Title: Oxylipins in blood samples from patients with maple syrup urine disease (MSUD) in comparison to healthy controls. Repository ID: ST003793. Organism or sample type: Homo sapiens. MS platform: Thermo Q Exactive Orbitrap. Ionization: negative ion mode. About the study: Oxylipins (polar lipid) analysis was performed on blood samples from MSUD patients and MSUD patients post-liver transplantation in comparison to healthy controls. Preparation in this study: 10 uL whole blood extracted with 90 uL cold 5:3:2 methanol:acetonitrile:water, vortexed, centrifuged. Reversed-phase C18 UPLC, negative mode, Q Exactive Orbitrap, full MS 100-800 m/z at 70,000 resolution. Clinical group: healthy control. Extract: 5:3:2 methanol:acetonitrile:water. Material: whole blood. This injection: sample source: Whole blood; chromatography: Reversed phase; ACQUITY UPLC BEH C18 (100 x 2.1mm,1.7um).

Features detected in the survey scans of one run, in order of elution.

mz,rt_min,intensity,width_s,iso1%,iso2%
373.141,2.76,3.5e5,3,27,-
654.240,2.76,5.8e4,3,-,-
597.236,2.77,9.6e4,2,-,-
639.247,2.77,8.6e4,3,-,-
638.274,2.77,3.1e5,3,35,-
472.213,2.77,2.6e5,5,27,-
343.130,2.77,2.2e5,3,-,-
411.203,2.77,1.3e5,22,-,-
371.125,2.77,1.0e5,3,-,-
397.260,2.77,9.6e4,16,-,-
265.144,2.77,9.0e4,5,-,-
195.138,2.77,6.5e4,4,-,-
239.119,2.77,6.3e4,5,-,-
446.291,2.77,6.1e4,2,-,-
469.244,2.77,5.7e4,38,-,-
629.226,2.78,2.5e5,4,32,-
283.109,2.78,1.5e5,4,-,-
113.096,2.78,9.2e4,5,-,-
799.358,2.78,8.8e4,7,-,-
660.257,2.78,6.4e4,3,-,-
399.175,2.78,5.7e4,3,-,-
313.202,2.78,5.4e4,4,-,-
337.143,2.78,2.6e5,4,16,-
310.164,2.79,2.4e5,4,22,-
516.239,2.79,9.9e4,4,-,-
269.140,2.79,8.2e4,7,-,-
775.680,2.79,7.9e4,2,-,-
324.159,2.79,7.9e4,2,-,-
391.213,2.79,3.5e5,5,22,-
179.143,2.79,1.5e5,4,-,-
496.210,2.79,9.5e4,3,-,-
504.239,2.79,5.8e4,3,-,-
592.254,2.80,2.1e5,9,32,-
343.122,2.80,1.2e5,2,-,-
225.074,2.80,1.2e5,6,-,-
207.102,2.80,6.2e4,6,-,-
437.217,2.81,1.9e5,17,25,-
277.192,2.81,1.3e5,3,-,-
223.134,2.81,6.4e4,10,-,-
160.975,2.81,1.8e5,6,-,-
540.239,2.81,8.6e4,4,-,-
181.123,2.81,8.1e4,5,-,-
104.952,2.81,7.3e4,114,-,-
646.302,2.82,8.7e4,12,-,-
201.149,2.82,7.4e4,6,-,-
582.250,2.82,5.3e4,3,-,-
413.255,2.83,2.8e5,15,-,-
522.188,2.83,1.7e5,3,27,-
494.196,2.83,5.3e4,8,-,-
415.235,2.83,6.6e4,6,-,-
325.202,2.84,2.8e5,5,19,-
273.135,2.84,1.7e5,3,-,-
506.253,2.84,7.3e4,3,-,-
582.272,2.84,1.5e5,3,34,-
414.258,2.84,6.4e4,22,-,-
183.138,2.84,5.8e4,8,-,-
281.101,2.85,2.5e5,4,-,-
251.096,2.85,1.4e5,8,-,-
355.249,2.85,6.8e4,5,-,-
230.122,2.85,6.7e4,3,-,-
464.302,2.85,5.6e4,1,-,-
268.983,2.86,9.7e4,4,-,-
288.164,2.86,6.2e4,2,-,-
223.097,2.87,2.0e5,3,-,-
343.130,2.87,1.6e5,3,-,-
179.107,2.87,6.4e4,4,-,-
283.117,2.87,7.7e4,3,-,-
216.132,2.87,6.5e4,3,-,-
254.623,2.88,4.1e5,5,52,-
178.948,2.88,1.3e5,114,-,-
528.238,2.88,7.8e4,15,-,-
265.144,2.88,6.0e4,6,-,-
183.102,2.89,2.9e5,5,-,-
371.244,2.89,2.8e5,11,22,-
510.254,2.89,2.6e5,4,28,-
169.086,2.89,2.1e5,9,-,-
435.216,2.89,1.8e5,7,27,-
249.113,2.89,1.2e5,3,-,-
311.223,2.89,6.4e4,3,-,-
125.096,2.89,1.1e5,6,-,-
259.101,2.89,6.4e4,11,-,-
498.290,2.90,1.0e5,3,-,-
239.090,2.91,3.2e5,4,10,-
280.622,2.91,2.4e5,6,28,-
301.061,2.91,1.2e5,5,-,-
528.264,2.91,1.0e5,4,33,-
263.628,2.91,8.2e4,4,-,-
195.099,2.91,7.7e4,3,-,-
582.250,2.91,6.4e4,4,-,-
285.083,2.91,5.3e4,4,-,-
215.051,2.92,8.5e4,4,-,-
692.284,2.92,8.5e4,4,-,-
498.229,2.92,8.2e4,4,-,-
663.232,2.92,6.1e4,4,-,-
139.112,2.92,7.4e4,4,-,-
197.118,2.93,2.5e5,3,-,-
496.274,2.93,1.3e5,3,33,-
161.012,2.93,1.0e5,93,-,-
289.070,2.93,8.9e4,4,-,-
618.307,2.93,4.6e5,6,34,-
